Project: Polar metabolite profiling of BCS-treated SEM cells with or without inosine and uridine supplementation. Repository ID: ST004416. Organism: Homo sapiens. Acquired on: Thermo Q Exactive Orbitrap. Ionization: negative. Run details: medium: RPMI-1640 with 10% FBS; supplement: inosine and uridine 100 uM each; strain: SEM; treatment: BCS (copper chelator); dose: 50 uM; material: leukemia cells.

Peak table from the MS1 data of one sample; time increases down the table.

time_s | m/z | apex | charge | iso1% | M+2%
182 | 707.144 | 8.2e5 | - | - | -
182 | 83.991 | 5.0e5 | - | - | -
183 | 106.997 | 1.7e6 | - | - | -
183 | 818.971 | 1.5e6 | - | - | -
183 | 139.965 | 9.3e5 | - | - | -
183 | 153.068 | 9.3e5 | - | - | -
184 | 152.985 | 1.7e6 | - | - | -
184 | 294.960 | 1.7e6 | - | - | -
184 | 394.750 | 1.5e6 | - | - | -
184 | 125.998 | 7.8e5 | - | - | -
184 | 233.986 | 7.1e5 | - | - | -
185 | 395.022 | 1.1e6 | - | - | -
186 | 218.104 | 1.1e6 | - | - | -
186 | 200.957 | 6.9e5 | - | - | -
188 | 416.947 | 1.7e6 | - | - | -
188 | 230.947 | 1.6e6 | - | - | -
188 | 721.159 | 1.3e6 | - | - | -
188 | 147.016 | 8.1e5 | - | - | -
189 | 141.986 | 1.2e6 | - | - | -
189 | 233.977 | 9.3e5 | - | - | -
191 | 258.011 | 1.4e6 | - | - | -
191 | 114.969 | 1.4e6 | - | - | -
191 | 185.961 | 1.3e6 | - | - | -
191 | 394.915 | 1.2e6 | - | - | -
192 | 319.970 | 1.1e6 | - | - | -
192 | 247.977 | 7.2e5 | - | - | -
193 | 128.965 | 1.5e6 | - | - | -
193 | 135.031 | 1.2e6 | - | - | -
193 | 108.004 | 1.1e6 | - | - | -
193 | 177.003 | 1.0e6 | - | - | -
196 | 201.997 | 1.2e6 | - | - | -
196 | 126.987 | 1.2e6 | - | - | -
196 | 218.991 | 1.1e6 | - | - | -
197 | 198.015 | 1.3e6 | - | - | -
199 | 198.986 | 1.4e6 | - | - | -
200 | 84.975 | 1.0e6 | - | - | -
200 | 98.992 | 9.1e5 | - | - | -
201 | 278.983 | 1.6e6 | - | - | -
201 | 219.983 | 1.1e6 | - | - | -
203 | 167.989 | 1.5e6 | - | - | -
206 | 140.052 | 1.5e6 | - | - | -
207 | 241.974 | 1.6e6 | - | - | -
207 | 176.019 | 1.4e6 | - | - | -
208 | 175.977 | 1.3e6 | - | - | -
211 | 395.022 | 1.5e6 | - | - | -
212 | 201.997 | 1.1e6 | - | - | -
213 | 286.971 | 1.4e6 | - | - | -
214 | 197.007 | 1.7e6 | - | - | -
214 | 151.995 | 1.6e6 | - | - | -
214 | 202.014 | 1.5e6 | - | - | -
215 | 178.988 | 1.5e6 | - | - | -
223 | 167.989 | 1.6e6 | - | - | -
223 | 275.013 | 1.3e6 | - | - | -
224 | 88.106 | 1.5e6 | - | - | -
225 | 205.983 | 1.7e6 | - | - | -
228 | 155.990 | 1.7e6 | - | - | -
229 | 123.010 | 1.4e6 | - | - | -
229 | 147.016 | 1.0e6 | - | - | -
235 | 78.906 | 1.5e6 | - | - | -
239 | 109.984 | 1.1e6 | - | - | -
242 | 197.007 | 1.5e6 | - | - | -
242 | 126.987 | 1.3e6 | - | - | -
244 | 167.989 | 1.6e6 | - | - | -
257 | 109.985 | 1.2e6 | - | - | -
258 | 98.993 | 1.1e6 | - | - | -
259 | 151.995 | 1.6e6 | - | - | -
259 | 310.977 | 1.5e6 | - | - | -
266 | 246.985 | 1.7e6 | - | - | -
278 | 88.218 | 1.6e6 | - | - | -
280 | 197.738 | 1.7e6 | - | - | -
280 | 155.989 | 1.4e6 | - | - | -
281 | 307.128 | 1.4e6 | - | - | -
282 | 139.031 | 1.7e6 | - | - | -
283 | 151.995 | 1.4e6 | - | - | -
284 | 76.748 | 1.2e6 | - | - | -
286 | 154.994 | 1.6e6 | - | - | -
286 | 155.977 | 1.6e6 | - | - | -
286 | 198.015 | 1.5e6 | - | - | -
289 | 201.997 | 1.5e6 | - | - | -
291 | 188.985 | 1.7e6 | - | - | -
291 | 171.998 | 1.4e6 | - | - | -
291 | 147.016 | 1.3e6 | - | - | -
292 | 146.008 | 1.6e6 | - | - | -
292 | 148.995 | 1.4e6 | - | - | -
293 | 137.106 | 1.3e6 | - | - | -
293 | 176.018 | 9.9e5 | - | - | -
295 | 159.986 | 1.5e6 | - | - | -
297 | 379.007 | 1.4e6 | - | - | -
300 | 245.971 | 9.6e5 | - | - | -
300 | 258.029 | 9.0e5 | - | - | -
301 | 394.885 | 1.0e6 | - | - | -
303 | 325.185 | 1.2e6 | - | - | -
303 | 294.993 | 9.3e5 | - | - | -
304 | 427.940 | 1.3e6 | - | - | -
305 | 257.959 | 1.7e6 | - | - | -
305 | 395.015 | 1.6e6 | - | - | -
305 | 625.951 | 1.6e6 | - | - | -
305 | 258.008 | 1.5e6 | - | - | -
305 | 152.986 | 1.2e6 | - | - | -
305 | 108.004 | 8.0e5 | - | - | -
